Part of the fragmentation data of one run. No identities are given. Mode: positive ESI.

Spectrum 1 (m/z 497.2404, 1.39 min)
* moz 112.0561 I 263
* moz 116.0396 I 323
* moz 131.0493 I 171
* moz 141.0365 I 189
* moz 169.0353 I 235
* moz 180.0853 I 164
* moz 197.0824 I 378
* moz 211.1413 I 161
* moz 229.1405 I 231
* moz 287.0848 I 164
* moz 354.1754 I 198
* moz 400.1836 I 309
* moz 419.1562 I 168
* moz 497.2376 I 999

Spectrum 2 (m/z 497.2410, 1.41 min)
* moz 112.0528 I 308
* moz 115.0549 I 263
* moz 116.0369 I 310
* moz 168.9890 I 171
* moz 169.0362 I 214
* moz 179.1981 I 171
* moz 197.0827 I 218
* moz 198.0652 I 245
* moz 244.1098 I 171
* moz 252.1150 I 181
* moz 254.1032 I 193
* moz 354.1802 I 179
* moz 365.1450 I 317
* moz 497.2404 I 999

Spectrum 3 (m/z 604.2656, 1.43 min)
* moz 121.0498 I 146
* moz 155.0597 I 162
* moz 226.1377 I 166
* moz 229.1313 I 155
* moz 292.1052 I 148
* moz 313.1080 I 201
* moz 334.0761 I 157
* moz 377.1413 I 141
* moz 380.1848 I 160
* moz 491.2149 I 173
* moz 507.2130 I 284
* moz 529.2148 I 143
* moz 559.7342 I 164
* moz 604.2670 I 999

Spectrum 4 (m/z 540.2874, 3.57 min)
* moz 86.0577 I 325
* moz 120.0480 I 386
* moz 166.0574 I 162
* moz 173.1037 I 999
* moz 201.1001 I 213
* moz 215.1253 I 131
* moz 229.1352 I 323
* moz 249.1001 I 150
* moz 263.1241 I 435
* moz 294.1307 I 138
* moz 316.1193 I 137
* moz 397.2408 I 194
* moz 408.2212 I 131
* moz 510.2494 I 152

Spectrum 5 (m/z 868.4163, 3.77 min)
* moz 226.0618 I 136
* moz 227.1523 I 184
* moz 244.0736 I 236
* moz 260.1463 I 128
* moz 302.1368 I 999
* moz 303.1382 I 258
* moz 394.1615 I 128
* moz 440.2025 I 163
* moz 448.2564 I 128
* moz 468.2005 I 344
* moz 522.2465 I 180
* moz 567.2720 I 303
* moz 864.8566 I 150
* moz 866.1724 I 136

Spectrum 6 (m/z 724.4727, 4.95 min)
* moz 127.1140 I 164
* moz 135.0561 I 186
* moz 155.0423 I 205
* moz 173.0895 I 166
* moz 177.0778 I 186
* moz 184.0492 I 335
* moz 187.1220 I 159
* moz 207.0903 I 159
* moz 211.1845 I 208
* moz 310.2546 I 183
* moz 437.1865 I 999
* moz 438.1869 I 364
* moz 449.0273 I 161
* moz 540.3953 I 161

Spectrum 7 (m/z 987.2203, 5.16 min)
* moz 253.0984 I 94
* moz 286.2598 I 96
* moz 338.2641 I 98
* moz 357.1609 I 105
* moz 358.1629 I 999
* moz 359.1633 I 457
* moz 437.1882 I 231
* moz 438.1844 I 180
* moz 542.7872 I 100
* moz 561.2870 I 96
* moz 651.0367 I 110
* moz 872.6141 I 122
* moz 922.0062 I 194
* moz 929.2316 I 117

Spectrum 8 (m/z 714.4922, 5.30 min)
* moz 119.0498 I 54
* moz 154.0585 I 56
* moz 163.1294 I 48
* moz 184.0486 I 70
* moz 252.2500 I 61
* moz 282.2632 I 999
* moz 283.2671 I 152
* moz 283.3060 I 55
* moz 286.2599 I 56
* moz 300.2748 I 98
* moz 301.2828 I 98
* moz 342.0959 I 48
* moz 369.1742 I 58
* moz 437.1822 I 106

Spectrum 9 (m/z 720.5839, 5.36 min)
* moz 104.0703 I 94
* moz 119.0542 I 94
* moz 148.9997 I 97
* moz 166.9481 I 99
* moz 184.0501 I 999
* moz 185.0525 I 94
* moz 332.9001 I 99
* moz 361.2570 I 99
* moz 382.1708 I 96
* moz 403.2456 I 97
* moz 437.1875 I 159
* moz 438.1970 I 97
* moz 465.2250 I 118
* moz 664.4507 I 96

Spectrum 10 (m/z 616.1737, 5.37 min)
* moz 117.0384 I 100
* moz 117.9934 I 100
* moz 201.0523 I 98
* moz 224.1034 I 100
* moz 296.1593 I 105
* moz 303.1626 I 108
* moz 391.1695 I 101
* moz 437.1787 I 147
* moz 530.7527 I 134
* moz 557.1548 I 380
* moz 558.1619 I 189
* moz 559.1561 I 125
* moz 614.1738 I 135
* moz 616.1702 I 999

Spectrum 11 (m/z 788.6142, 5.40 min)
* moz 117.0591 I 72
* moz 175.1411 I 47
* moz 184.0497 I 999
* moz 185.0533 I 148
* moz 339.2744 I 51
* moz 352.2724 I 45
* moz 437.1897 I 90
* moz 439.1877 I 58
* moz 542.3168 I 48
* moz 603.5189 I 87
* moz 605.5463 I 405
* moz 606.5434 I 66
* moz 786.6007 I 55
* moz 788.6042 I 75

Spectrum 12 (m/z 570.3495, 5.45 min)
* moz 61.9379 I 158
* moz 86.0581 I 101
* moz 124.9709 I 111
* moz 129.0730 I 101
* moz 134.0411 I 116
* moz 154.9794 I 104
* moz 159.0664 I 101
* moz 171.1019 I 121
* moz 172.9964 I 188
* moz 184.0503 I 999
* moz 256.2503 I 101
* moz 257.2424 I 101
* moz 313.2569 I 240
* moz 481.2334 I 106

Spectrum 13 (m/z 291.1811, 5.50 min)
* moz 93.8712 I 69
* moz 105.0402 I 75
* moz 118.8893 I 64
* moz 159.0515 I 77
* moz 191.0831 I 148
* moz 203.0870 I 279
* moz 217.1020 I 248
* moz 217.1395 I 83
* moz 219.1178 I 213
* moz 233.1348 I 999
* moz 233.1831 I 75
* moz 234.1404 I 245
* moz 249.1668 I 911
* moz 250.1698 I 240

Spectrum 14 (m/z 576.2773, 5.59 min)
* moz 99.0130 I 132
* moz 104.0718 I 302
* moz 146.9519 I 338
* moz 215.1586 I 136
* moz 271.0946 I 160
* moz 313.2571 I 179
* moz 313.3018 I 147
* moz 317.2766 I 145
* moz 389.3033 I 189
* moz 459.2391 I 999
* moz 459.3097 I 153
* moz 460.2498 I 215
* moz 518.3093 I 357
* moz 519.3138 I 140

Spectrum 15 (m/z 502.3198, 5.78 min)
* moz 104.0720 I 442
* moz 120.0486 I 154
* moz 130.0360 I 137
* moz 140.0511 I 179
* moz 146.9540 I 408
* moz 190.0161 I 164
* moz 226.1886 I 137
* moz 381.9919 I 145
* moz 410.9830 I 154
* moz 443.2430 I 999
* moz 444.2458 I 324
* moz 445.2624 I 521
* moz 446.2610 I 275
* moz 467.3589 I 205

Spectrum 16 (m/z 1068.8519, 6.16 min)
* moz 466.3223 I 271
* moz 467.3251 I 68
* moz 707.5095 I 67
* moz 708.4930 I 42
* moz 709.5121 I 95
* moz 710.5097 I 74
* moz 764.5545 I 47
* moz 765.5595 I 100
* moz 766.5663 I 389
* moz 767.5764 I 227
* moz 768.5859 I 999
* moz 769.5889 I 338
* moz 770.5965 I 205
* moz 771.6001 I 74

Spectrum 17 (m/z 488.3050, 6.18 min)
* moz 86.0599 I 86
* moz 143.0649 I 93
* moz 176.9686 I 532
* moz 194.9797 I 229
* moz 226.2333 I 130
* moz 239.1269 I 96
* moz 245.1253 I 88
* moz 270.3091 I 87
* moz 291.1849 I 93
* moz 365.2908 I 136
* moz 427.2493 I 103
* moz 445.2619 I 999
* moz 446.2657 I 326
* moz 447.2689 I 238

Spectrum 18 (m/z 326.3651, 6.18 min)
* moz 54.9590 I 155
* moz 84.0497 I 145
* moz 85.0690 I 199
* moz 93.0348 I 114
* moz 111.0860 I 114
* moz 121.0497 I 149
* moz 135.0005 I 114
* moz 171.0576 I 184
* moz 186.2004 I 567
* moz 187.2007 I 136
* moz 264.2507 I 132
* moz 268.2509 I 161
* moz 268.2831 I 124
* moz 326.3649 I 999

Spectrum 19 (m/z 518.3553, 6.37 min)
* moz 98.9469 I 143
* moz 107.0553 I 113
* moz 121.0701 I 160
* moz 123.9859 I 113
* moz 163.1168 I 113
* moz 224.2185 I 128
* moz 266.2651 I 133
* moz 304.2822 I 127
* moz 346.3340 I 999
* moz 347.3419 I 271
* moz 364.3445 I 215
* moz 365.3529 I 132
* moz 444.3110 I 155
* moz 518.3571 I 143

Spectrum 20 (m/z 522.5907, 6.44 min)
* moz 98.9515 I 29
* moz 104.0731 I 51
* moz 169.0586 I 24
* moz 184.0498 I 72
* moz 240.0748 I 33
* moz 250.1435 I 24
* moz 255.0315 I 24
* moz 264.2528 I 54
* moz 270.3012 I 29
* moz 326.7691 I 27
* moz 347.3381 I 28
* moz 348.3455 I 43
* moz 520.5790 I 48
* moz 522.5903 I 999

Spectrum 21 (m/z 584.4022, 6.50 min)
* moz 104.0732 I 224
* moz 105.0769 I 141
* moz 146.9552 I 319
* moz 179.1072 I 150
* moz 181.0767 I 155
* moz 213.0609 I 153
* moz 247.2248 I 162
* moz 451.3261 I 148
* moz 480.3098 I 144
* moz 501.3679 I 201
* moz 524.3147 I 146
* moz 525.3246 I 999
* moz 526.3315 I 401
* moz 527.2932 I 160

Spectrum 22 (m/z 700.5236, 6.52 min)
* moz 81.0325 I 76
* moz 130.0701 I 80
* moz 184.0490 I 821
* moz 271.2714 I 77
* moz 279.2504 I 78
* moz 337.2603 I 999
* moz 338.2641 I 135
* moz 338.3194 I 77
* moz 339.2725 I 334
* moz 340.2827 I 116
* moz 364.2513 I 308
* moz 365.2531 I 80
* moz 373.1950 I 108
* moz 559.5015 I 170

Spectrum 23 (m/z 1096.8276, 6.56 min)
* moz 86.0582 I 69
* moz 709.5087 I 156
* moz 764.5529 I 90
* moz 765.5714 I 86
* moz 766.5711 I 426
* moz 767.4529 I 48
* moz 767.5800 I 61
* moz 768.5831 I 999
* moz 768.6968 I 51
* moz 769.5881 I 506
* moz 770.5955 I 342
* moz 771.5998 I 203
* moz 794.5948 I 55
* moz 796.6114 I 50

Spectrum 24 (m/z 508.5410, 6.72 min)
* moz 69.0257 I 32
* moz 165.1599 I 33
* moz 254.2325 I 44
* moz 256.2451 I 96
* moz 256.2799 I 47
* moz 269.1244 I 34
* moz 270.3041 I 36
* moz 281.0837 I 35
* moz 284.2772 I 119
* moz 298.2941 I 39
* moz 391.3152 I 33
* moz 393.1973 I 35
* moz 397.2166 I 32
* moz 508.5417 I 999

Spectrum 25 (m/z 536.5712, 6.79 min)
* moz 86.0563 I 38
* moz 223.0423 I 41
* moz 252.2506 I 35
* moz 264.2535 I 42
* moz 270.3343 I 40
* moz 281.2805 I 53
* moz 282.2640 I 177
* moz 283.2672 I 72
* moz 284.2829 I 108
* moz 299.2889 I 52
* moz 307.1008 I 39
* moz 363.1678 I 36
* moz 497.2763 I 37
* moz 536.5731 I 999

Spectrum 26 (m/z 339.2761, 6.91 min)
* moz 98.9693 I 368
* moz 101.0275 I 338
* moz 108.8942 I 308
* moz 138.1001 I 323
* moz 168.1111 I 368
* moz 209.0546 I 348
* moz 242.1277 I 298
* moz 269.1272 I 298
* moz 282.2643 I 293
* moz 296.1316 I 298
* moz 297.1497 I 373
* moz 324.3120 I 393
* moz 337.3323 I 308
* moz 339.2738 I 999

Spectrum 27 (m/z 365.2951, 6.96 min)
* moz 99.0287 I 87
* moz 147.0908 I 107
* moz 148.9979 I 86
* moz 153.0287 I 75
* moz 183.0674 I 105
* moz 201.0917 I 89
* moz 208.0987 I 121
* moz 218.2403 I 118
* moz 258.1367 I 83
* moz 306.1468 I 93
* moz 322.1428 I 90
* moz 363.1903 I 77
* moz 363.3229 I 86
* moz 365.2918 I 999

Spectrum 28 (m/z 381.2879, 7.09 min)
* moz 137.0577 I 828
* moz 146.0605 I 742
* moz 155.9821 I 928
* moz 171.0318 I 785
* moz 172.0839 I 899
* moz 184.9877 I 742
* moz 216.0752 I 999
* moz 243.1561 I 742
* moz 254.1372 I 757
* moz 324.3126 I 728
* moz 337.1720 I 771
* moz 346.3821 I 956
* moz 354.3715 I 856
* moz 381.2928 I 742

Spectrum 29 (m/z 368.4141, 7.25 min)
* moz 112.0418 I 68
* moz 133.0693 I 92
* moz 144.1141 I 146
* moz 156.0393 I 78
* moz 159.0866 I 75
* moz 195.0535 I 74
* moz 260.0985 I 93
* moz 280.1344 I 74
* moz 324.3075 I 83
* moz 324.3518 I 95
* moz 326.2809 I 87
* moz 326.3276 I 86
* moz 352.3013 I 80
* moz 368.4146 I 999

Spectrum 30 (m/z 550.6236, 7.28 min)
* moz 84.0407 I 62
* moz 109.0671 I 51
* moz 119.0541 I 46
* moz 149.0652 I 46
* moz 252.1064 I 58
* moz 254.1229 I 51
* moz 288.1832 I 100
* moz 298.3377 I 124
* moz 308.1035 I 47
* moz 495.2991 I 49
* moz 497.2717 I 82
* moz 508.5421 I 83
* moz 548.6085 I 56
* moz 550.6235 I 999

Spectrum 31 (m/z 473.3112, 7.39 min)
* moz 107.0150 I 56
* moz 125.0266 I 81
* moz 135.0146 I 72
* moz 153.0279 I 75
* moz 215.9759 I 57
* moz 249.0475 I 341
* moz 251.0271 I 69
* moz 305.1178 I 610
* moz 306.1194 I 90
* moz 312.2592 I 70
* moz 314.2737 I 60
* moz 361.1798 I 999
* moz 362.1891 I 240
* moz 417.2494 I 110

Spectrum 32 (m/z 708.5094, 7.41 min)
* moz 124.9755 I 150
* moz 184.0504 I 452
* moz 186.0576 I 101
* moz 495.2616 I 678
* moz 496.2647 I 273
* moz 551.3232 I 999
* moz 552.3298 I 241
* moz 553.3273 I 113
* moz 607.3879 I 944
* moz 608.3917 I 429
* moz 609.3942 I 176
* moz 663.4545 I 722
* moz 664.4549 I 324
* moz 665.4539 I 125

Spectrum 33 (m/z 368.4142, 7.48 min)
* moz 90.9426 I 60
* moz 111.0610 I 45
* moz 123.0820 I 42
* moz 139.9595 I 47
* moz 147.1705 I 52
* moz 160.9958 I 64
* moz 198.0668 I 44
* moz 214.0896 I 50
* moz 214.1217 I 47
* moz 296.1355 I 45
* moz 352.3446 I 206
* moz 352.4061 I 62
* moz 353.3488 I 48
* moz 368.4142 I 999

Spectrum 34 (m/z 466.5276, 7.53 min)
* moz 123.0931 I 55
* moz 124.0879 I 55
* moz 178.0928 I 55
* moz 228.2056 I 53
* moz 229.2099 I 55
* moz 239.1827 I 57
* moz 242.2608 I 116
* moz 294.9531 I 62
* moz 326.9961 I 61
* moz 330.2519 I 59
* moz 336.0817 I 61
* moz 350.1852 I 52
* moz 464.5031 I 118
* moz 466.5275 I 999

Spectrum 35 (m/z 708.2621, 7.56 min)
* moz 184.0504 I 939
* moz 313.2598 I 110
* moz 607.3859 I 287
* moz 663.4500 I 574
* moz 664.4547 I 288
* moz 667.2356 I 999
* moz 667.3152 I 111
* moz 668.2372 I 399
* moz 669.2324 I 253
* moz 670.2317 I 110
* moz 704.5186 I 176
* moz 705.5179 I 220
* moz 706.5332 I 153
* moz 708.2571 I 463

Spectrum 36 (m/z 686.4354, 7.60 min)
* moz 133.0715 I 42
* moz 145.0841 I 40
* moz 184.0505 I 75
* moz 218.7781 I 39
* moz 242.8368 I 40
* moz 359.0176 I 44
* moz 496.2728 I 59
* moz 497.2668 I 71
* moz 498.2671 I 44
* moz 553.3264 I 84
* moz 562.8097 I 40
* moz 609.3869 I 83
* moz 682.7627 I 42
* moz 686.4354 I 999

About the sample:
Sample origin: Homo sapiens
MS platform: maXis
Preparation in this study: Sputum thawed, extracted with ethyl acetate/methanol or ethanol, diluted in methanol with ampicillin standard; UPLC Kinetex C18 column, 0.1% formic acid water/acetonitrile gradient, Bruker maXis impact qTOF.
Material: sputum
Method: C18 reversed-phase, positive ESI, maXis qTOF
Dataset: Cross Sectional CF Sputum Samples
MassIVE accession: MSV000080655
